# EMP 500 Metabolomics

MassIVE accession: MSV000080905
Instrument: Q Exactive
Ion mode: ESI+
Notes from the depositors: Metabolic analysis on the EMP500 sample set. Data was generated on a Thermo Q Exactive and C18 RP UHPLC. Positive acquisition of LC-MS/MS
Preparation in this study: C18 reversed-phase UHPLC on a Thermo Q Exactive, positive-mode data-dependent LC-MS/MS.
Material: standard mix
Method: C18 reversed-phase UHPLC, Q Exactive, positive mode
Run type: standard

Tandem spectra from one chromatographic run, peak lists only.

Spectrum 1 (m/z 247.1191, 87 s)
x:247.1190 i:100; x:124.0873 i:24; x:242.9081 i:15; x:84.9598 i:7; x:224.9298 i:3; x:56.8890 i:3

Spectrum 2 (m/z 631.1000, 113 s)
x:353.0588 i:100; x:371.0706 i:82; x:335.0481 i:35; x:613.1339 i:34; x:595.1214 i:27; x:371.0253 i:19; x:353.0192 i:10; x:549.7511 i:6; x:257.0307 i:6; x:406.9875 i:6; x:596.8739 i:6; x:72.9258 i:5; x:88.8601 i:4

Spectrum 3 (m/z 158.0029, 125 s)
x:125.0026 i:100; x:106.9920 i:41; x:97.0077 i:37; x:128.9508 i:29; x:55.9349 i:29; x:74.9312 i:22; x:146.9615 i:21; x:135.9454 i:13; x:153.9560 i:11; x:76.9282 i:10; x:78.9971 i:7; x:125.9611 i:7; x:90.9478 i:6; x:88.9686 i:5; x:114.9715 i:5; x:72.9374 i:4; x:107.9506 i:4; x:158.0032 i:2

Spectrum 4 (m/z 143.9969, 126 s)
x:84.9598 i:100; x:79.0181 i:49; x:122.0193 i:33; x:88.0232 i:29; x:102.9703 i:24; x:120.9809 i:11; x:120.0237 i:10; x:56.9653 i:8; x:70.0129 i:8; x:85.0398 i:5; x:97.0077 i:5; x:100.1121 i:4; x:121.9662 i:3; x:114.1154 i:2; x:99.0443 i:2; x:97.0284 i:2; x:143.9970 i:2; x:59.0609 i:1

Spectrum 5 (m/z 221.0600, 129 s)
x:221.0591 i:100; x:186.0901 i:41; x:185.0823 i:13; x:108.0682 i:4; x:187.0938 i:2; x:107.0603 i:1; x:169.0636 i:1; x:159.0792 i:1

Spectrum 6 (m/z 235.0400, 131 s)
x:235.0382 i:100; x:205.0403 i:50; x:200.0693 i:16; x:84.9598 i:6; x:206.0443 i:4; x:218.0110 i:2; x:207.0247 i:2; x:179.1068 i:2; x:230.8801 i:2; x:181.9666 i:2; x:57.0704 i:2; x:55.9350 i:1; x:199.9766 i:1; x:212.8717 i:1; x:66.9807 i:1; x:105.0340 i:1; x:50.9828 i:1

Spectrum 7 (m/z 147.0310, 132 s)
x:124.0150 i:100; x:123.9645 i:29; x:84.9596 i:18; x:88.9527 i:17; x:97.0076 i:14; x:142.0257 i:14; x:122.0193 i:13; x:69.0339 i:11; x:104.0454 i:4; x:64.9278 i:4; x:120.0237 i:3; x:130.0080 i:3; x:103.0388 i:3; x:55.0547 i:3; x:147.0311 i:3; x:86.9558 i:3; x:106.9632 i:3; x:85.0282 i:2

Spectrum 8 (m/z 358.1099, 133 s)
x:74.0968 i:100; x:212.0704 i:29; x:326.1028 i:26; x:252.0658 i:21; x:312.0509 i:18; x:270.0763 i:12; x:312.0849 i:11; x:268.0587 i:9; x:298.0734 i:6; x:153.9693 i:5; x:80.9483 i:5; x:280.0577 i:5; x:75.1005 i:5; x:116.9524 i:5

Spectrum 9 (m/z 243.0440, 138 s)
x:197.0123 i:100; x:215.0230 i:31; x:179.0018 i:16; x:56.9653 i:4; x:198.0153 i:3; x:177.0451 i:3; x:74.9310 i:3

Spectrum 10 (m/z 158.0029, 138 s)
x:125.0026 i:100; x:97.0077 i:39; x:106.9920 i:35; x:74.9311 i:25; x:128.9508 i:24; x:55.9349 i:22; x:146.9614 i:16; x:135.9453 i:12; x:76.9282 i:11; x:153.9559 i:9; x:78.9972 i:7; x:125.9612 i:6; x:90.9477 i:5; x:72.9374 i:4; x:88.9684 i:4; x:107.9502 i:3; x:114.9715 i:3; x:133.9681 i:2

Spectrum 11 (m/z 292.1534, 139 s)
x:292.1537 i:100; x:218.0597 i:22; x:228.1017 i:21; x:84.9599 i:20; x:80.9480 i:11; x:156.0121 i:8; x:246.8532 i:7; x:138.1024 i:7; x:200.1078 i:5; x:157.1183 i:5

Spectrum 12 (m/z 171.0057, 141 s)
x:149.9406 i:100; x:150.0144 i:90; x:122.0193 i:57; x:131.9299 i:36; x:90.9033 i:34; x:148.9771 i:23; x:132.0037 i:21; x:130.9665 i:13; x:125.9607 i:9; x:99.0032 i:9; x:100.1122 i:6; x:167.9513 i:5; x:107.9505 i:5; x:89.9401 i:4; x:128.1431 i:4; x:108.9140 i:2; x:132.8897 i:2; x:104.0083 i:2

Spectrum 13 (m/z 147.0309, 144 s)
x:124.0150 i:100; x:123.9645 i:31; x:142.0259 i:16; x:97.0077 i:15; x:122.0194 i:15; x:88.9525 i:13; x:84.9599 i:10; x:69.0338 i:9; x:123.0225 i:8; x:103.0392 i:4; x:104.0455 i:4; x:101.1154 i:3; x:83.0132 i:3; x:85.0285 i:3; x:83.0493 i:3; x:64.9276 i:2; x:61.0288 i:2; x:105.9545 i:2

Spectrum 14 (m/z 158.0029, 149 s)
x:125.0026 i:100; x:106.9920 i:44; x:97.0077 i:38; x:74.9312 i:28; x:128.9509 i:25; x:55.9349 i:24; x:146.9613 i:18; x:76.9282 i:13; x:135.9455 i:12; x:153.9559 i:10; x:78.9971 i:6; x:90.9477 i:6; x:125.9610 i:6; x:114.9716 i:5; x:88.9686 i:4; x:72.9373 i:4; x:107.9505 i:4; x:133.9683 i:3

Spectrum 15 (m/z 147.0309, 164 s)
x:124.0150 i:100; x:123.9645 i:50; x:122.0195 i:15; x:142.0257 i:14; x:84.9599 i:13; x:88.9528 i:9; x:69.0339 i:8; x:97.0078 i:5; x:64.9277 i:5; x:104.0457 i:4; x:123.0229 i:4; x:83.0129 i:4; x:147.0320 i:3; x:105.9539 i:3; x:101.1155 i:3; x:103.0397 i:3; x:106.9636 i:3; x:102.9701 i:3

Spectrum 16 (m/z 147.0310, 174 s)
x:124.0151 i:100; x:123.9645 i:63; x:142.0258 i:14; x:64.9278 i:10; x:122.0194 i:9; x:97.0076 i:8; x:88.9527 i:8; x:104.0457 i:8; x:69.0340 i:4; x:84.9601 i:4; x:105.9540 i:4; x:83.0131 i:4; x:123.0232 i:3; x:102.9895 i:3; x:85.0288 i:3; x:83.0491 i:3; x:147.0322 i:2; x:103.0390 i:2

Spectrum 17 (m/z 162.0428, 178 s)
x:139.9822 i:100; x:84.9599 i:60; x:116.9661 i:39; x:162.0434 i:30; x:139.0271 i:29; x:145.0652 i:28; x:121.0164 i:25; x:117.0701 i:19; x:138.9864 i:16; x:140.0293 i:10; x:80.9453 i:7; x:102.9705 i:6; x:58.0657 i:5; x:105.0333 i:4; x:122.0203 i:4; x:157.0099 i:3; x:87.0004 i:3

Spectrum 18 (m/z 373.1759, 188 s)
x:300.0862 i:100; x:282.0754 i:15; x:328.1179 i:13; x:301.0892 i:7

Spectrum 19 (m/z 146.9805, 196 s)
x:124.0150 i:100; x:123.9645 i:89; x:64.9276 i:16; x:104.0455 i:12; x:122.0195 i:11; x:142.0258 i:11; x:69.0340 i:5; x:84.9600 i:5; x:105.9538 i:4; x:88.9528 i:4; x:146.9808 i:3; x:97.0078 i:3; x:123.0231 i:3; x:102.9891 i:3; x:106.9635 i:3; x:85.0289 i:2; x:60.0449 i:2; x:74.9781 i:2

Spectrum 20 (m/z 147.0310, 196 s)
x:124.0150 i:100; x:123.9645 i:98; x:64.9277 i:16; x:142.0257 i:14; x:122.0193 i:9; x:104.0455 i:9; x:84.9598 i:9; x:83.0129 i:9; x:105.9534 i:5; x:147.0306 i:4; x:69.0338 i:4; x:92.0182 i:4; x:97.0078 i:4; x:88.9526 i:3; x:61.0401 i:3; x:103.0386 i:2; x:130.8303 i:2; x:85.0284 i:2

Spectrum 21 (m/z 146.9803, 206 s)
x:123.9645 i:100; x:124.0151 i:74; x:64.9278 i:12; x:142.0260 i:9; x:104.0456 i:9; x:122.0195 i:8; x:83.0133 i:8; x:105.9540 i:7; x:92.0182 i:7; x:88.9527 i:3; x:84.9598 i:3; x:103.0388 i:3; x:69.0338 i:2; x:85.0284 i:2; x:60.0448 i:2; x:97.0076 i:2; x:146.9810 i:2; x:64.9555 i:2

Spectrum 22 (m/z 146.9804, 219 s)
x:123.9645 i:100; x:124.0152 i:57; x:64.9277 i:17; x:104.0457 i:9; x:142.0261 i:7; x:105.9540 i:7; x:101.1155 i:4; x:146.9797 i:4; x:83.0131 i:3; x:92.0180 i:3; x:122.0197 i:2; x:69.0339 i:2; x:64.9551 i:2; x:124.0778 i:2; x:100.1116 i:1

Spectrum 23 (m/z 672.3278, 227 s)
x:268.0967 i:100; x:286.1071 i:42; x:314.1381 i:41; x:269.0999 i:8; x:315.1414 i:4; x:287.1102 i:3

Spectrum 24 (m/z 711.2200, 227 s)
x:398.0916 i:100; x:416.1033 i:25; x:316.0870 i:12; x:399.0950 i:11; x:370.0597 i:3; x:623.6951 i:3; x:695.9294 i:3; x:121.0498 i:3; x:53.0059 i:2; x:73.1073 i:2

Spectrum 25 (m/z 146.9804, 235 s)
x:123.9644 i:100; x:124.0150 i:43; x:64.9276 i:15; x:104.0453 i:12; x:105.9543 i:8; x:142.0254 i:3; x:146.9807 i:3; x:122.0195 i:2; x:87.0195 i:2; x:61.0402 i:2; x:84.9599 i:2; x:100.0765 i:2; x:103.0020 i:2; x:82.9382 i:2; x:104.9080 i:2; x:83.0133 i:1; x:60.0452 i:1

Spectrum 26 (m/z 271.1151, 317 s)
x:271.1148 i:100; x:80.9481 i:23; x:230.1404 i:22; x:82.9453 i:7; x:148.0875 i:6; x:60.0449 i:5; x:108.9322 i:5; x:156.0109 i:5; x:117.8463 i:5; x:151.0168 i:4; x:239.7719 i:4; x:60.0146 i:4

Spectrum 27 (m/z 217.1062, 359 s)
x:217.1052 i:100; x:153.9373 i:22; x:80.9481 i:13; x:175.0980 i:8; x:176.0809 i:4; x:151.9398 i:4; x:135.0554 i:3; x:135.0662 i:3; x:81.0082 i:3

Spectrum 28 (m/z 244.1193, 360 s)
x:244.1205 i:100; x:162.9076 i:51; x:162.0672 i:28

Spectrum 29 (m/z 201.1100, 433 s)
x:201.1138 i:100; x:128.1435 i:34; x:174.1047 i:6; x:63.9195 i:5; x:129.8611 i:5; x:54.9745 i:4

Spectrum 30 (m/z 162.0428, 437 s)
x:139.0268 i:100; x:162.0430 i:98; x:121.0163 i:86; x:122.0717 i:10; x:90.9768 i:8; x:122.0836 i:6; x:121.0760 i:5; x:135.0917 i:3; x:123.0791 i:3; x:98.0003 i:3; x:122.0001 i:2; x:140.0824 i:2; x:95.0598 i:2; x:94.0654 i:2; x:146.0711 i:2; x:138.9584 i:1; x:120.0802 i:1

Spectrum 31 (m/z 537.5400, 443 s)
x:282.2784 i:100; x:281.2951 i:30; x:299.3057 i:22; x:283.2826 i:8; x:537.5371 i:4; x:143.8797 i:3; x:197.9050 i:2; x:166.0242 i:2

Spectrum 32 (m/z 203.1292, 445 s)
x:162.0430 i:100; x:203.1305 i:89; x:90.9768 i:22; x:139.0267 i:20; x:162.1032 i:14; x:186.1037 i:11; x:121.0163 i:6; x:161.0831 i:6; x:98.0599 i:5; x:60.9642 i:5

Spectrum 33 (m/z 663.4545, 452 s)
x:495.2658 i:100; x:439.2042 i:62; x:551.3312 i:47; x:383.1419 i:31; x:327.0777 i:27; x:607.3920 i:25; x:57.0703 i:15; x:552.3367 i:7; x:496.2695 i:6; x:59.0496 i:5; x:641.8539 i:4; x:68.9535 i:4; x:212.9184 i:4; x:78.9562 i:4; x:182.9912 i:4; x:170.0274 i:3

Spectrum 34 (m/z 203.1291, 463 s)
x:203.1318 i:100; x:162.0427 i:77; x:90.9769 i:32; x:186.1030 i:26; x:162.1029 i:25; x:162.9984 i:13; x:162.9070 i:13; x:139.0268 i:12; x:163.0983 i:7; x:126.1041 i:6; x:163.9992 i:5; x:175.1229 i:5

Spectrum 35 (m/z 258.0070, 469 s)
x:80.9482 i:100; x:87.9771 i:76; x:104.0084 i:73; x:90.9770 i:46; x:190.0200 i:23; x:147.0141 i:8; x:74.0083 i:4; x:68.9181 i:3

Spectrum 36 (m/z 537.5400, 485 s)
x:282.2784 i:100; x:281.2964 i:21; x:299.3067 i:19; x:283.2817 i:5; x:516.0955 i:4; x:300.3078 i:3; x:64.9780 i:3; x:83.0613 i:3; x:116.0494 i:3

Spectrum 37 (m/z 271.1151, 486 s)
x:271.1154 i:100; x:135.0032 i:16; x:162.9980 i:10; x:230.1411 i:10; x:124.0868 i:3; x:231.1238 i:3; x:184.8892 i:3; x:95.9430 i:3; x:254.1389 i:2; x:102.9545 i:2; x:93.1009 i:2; x:69.9200 i:2

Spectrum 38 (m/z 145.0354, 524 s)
x:84.9599 i:100; x:122.0194 i:56; x:102.9704 i:23; x:121.9663 i:18; x:120.9809 i:11; x:99.0442 i:9; x:100.1122 i:4; x:118.9676 i:4; x:97.0077 i:4; x:56.9653 i:4; x:116.9723 i:4; x:62.9295 i:3; x:71.0495 i:3; x:85.9632 i:3; x:127.0392 i:2; x:126.9723 i:2; x:103.9559 i:2; x:119.9756 i:1

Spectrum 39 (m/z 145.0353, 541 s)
x:84.9599 i:100; x:122.0193 i:52; x:102.9703 i:24; x:99.0441 i:14; x:120.9809 i:11; x:121.9662 i:9; x:100.1122 i:4; x:71.0495 i:4; x:127.0390 i:4; x:97.0077 i:4; x:56.9653 i:4; x:118.9675 i:3; x:85.0286 i:3; x:85.9634 i:2; x:116.9724 i:2; x:97.0285 i:2; x:69.0341 i:2; x:138.9918 i:2

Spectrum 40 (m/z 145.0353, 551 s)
x:84.9599 i:100; x:122.0194 i:59; x:102.9703 i:23; x:99.0442 i:12; x:120.9809 i:10; x:121.9663 i:8; x:100.1122 i:4; x:97.0078 i:4; x:71.0496 i:3; x:56.9653 i:3; x:127.0393 i:3; x:85.9634 i:3; x:85.0287 i:2; x:81.0337 i:2; x:116.9722 i:2; x:118.9675 i:2; x:97.0285 i:1; x:69.0340 i:1

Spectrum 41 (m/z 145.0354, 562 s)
x:84.9599 i:100; x:122.0194 i:64; x:102.9704 i:22; x:99.0442 i:10; x:120.9810 i:10; x:121.9663 i:6; x:97.0078 i:4; x:100.1122 i:4; x:56.9654 i:4; x:127.0392 i:3; x:85.9633 i:2; x:85.0286 i:2; x:71.0495 i:2; x:118.9674 i:2; x:81.0333 i:2; x:104.0088 i:2; x:125.9865 i:1; x:138.9916 i:1
